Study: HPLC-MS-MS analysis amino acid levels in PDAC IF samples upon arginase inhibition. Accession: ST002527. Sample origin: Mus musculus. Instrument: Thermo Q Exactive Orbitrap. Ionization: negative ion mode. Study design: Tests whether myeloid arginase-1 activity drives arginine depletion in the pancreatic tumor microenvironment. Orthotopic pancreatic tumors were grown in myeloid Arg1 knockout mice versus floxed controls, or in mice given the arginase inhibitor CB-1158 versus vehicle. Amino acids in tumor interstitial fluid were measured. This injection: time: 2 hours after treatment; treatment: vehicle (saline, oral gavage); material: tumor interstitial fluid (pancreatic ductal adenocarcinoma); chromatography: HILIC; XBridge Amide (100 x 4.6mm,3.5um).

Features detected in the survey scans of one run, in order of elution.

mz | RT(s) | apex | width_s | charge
162.8393 | 429 | 2.5e5 | 9 | -
130.0147 | 429 | 2.3e5 | 11 | -
209.9342 | 429 | 2.3e5 | 4 | -
115.0037 | 429 | 2.1e5 | 11 | -
215.1288 | 429 | 2.1e5 | 9 | -
96.9220 | 429 | 2.1e5 | 24 | -
188.0930 | 429 | 1.8e5 | 6 | -
163.0249 | 429 | 1.8e5 | 6 | -
167.8342 | 429 | 1.6e5 | 4 | -
144.0304 | 429 | 1.6e5 | 10 | -
194.9555 | 429 | 1.5e5 | 9 | -
139.9848 | 429 | 1.5e5 | 7 | -
158.0339 | 429 | 1.5e5 | 7 | -
126.0309 | 429 | 1.4e5 | 20 | -
183.0067 | 429 | 1.3e5 | 7 | -
166.8355 | 429 | 1.2e5 | 6 | -
82.9546 | 429 | 1.2e5 | 4 | -
231.0454 | 429 | 1.1e5 | 4 | -
144.0022 | 429 | 1.1e5 | 6 | -
279.0391 | 429 | 1.1e5 | 6 | -
148.0647 | 429 | 9.4e4 | 9 | -
174.0773 | 429 | 9.0e4 | 4 | -
122.0248 | 429 | 7.5e4 | 11 | -
177.0406 | 429 | 7.1e4 | 6 | -
156.0302 | 429 | 5.8e4 | 12 | -
154.0578 | 429 | 5.2e4 | 6 | -
152.0233 | 431 | 8.6e5 | 8 | -
189.0000 | 431 | 5.1e5 | 8 | -
132.9465 | 431 | 4.2e5 | 7 | -
135.8948 | 431 | 3.8e5 | 16 | -
190.0722 | 431 | 3.5e5 | 7 | -
228.0091 | 431 | 3.4e5 | 23 | -
222.9687 | 431 | 3.0e5 | 6 | -
239.0593 | 431 | 2.1e5 | 7 | -
289.0377 | 431 | 1.9e5 | 6 | -
210.0756 | 431 | 1.8e5 | 9 | -
132.9003 | 431 | 1.7e5 | 18 | -
213.0045 | 431 | 1.6e5 | 11 | -
137.8917 | 431 | 1.4e5 | 19 | -
68.0142 | 431 | 1.3e5 | 7 | -
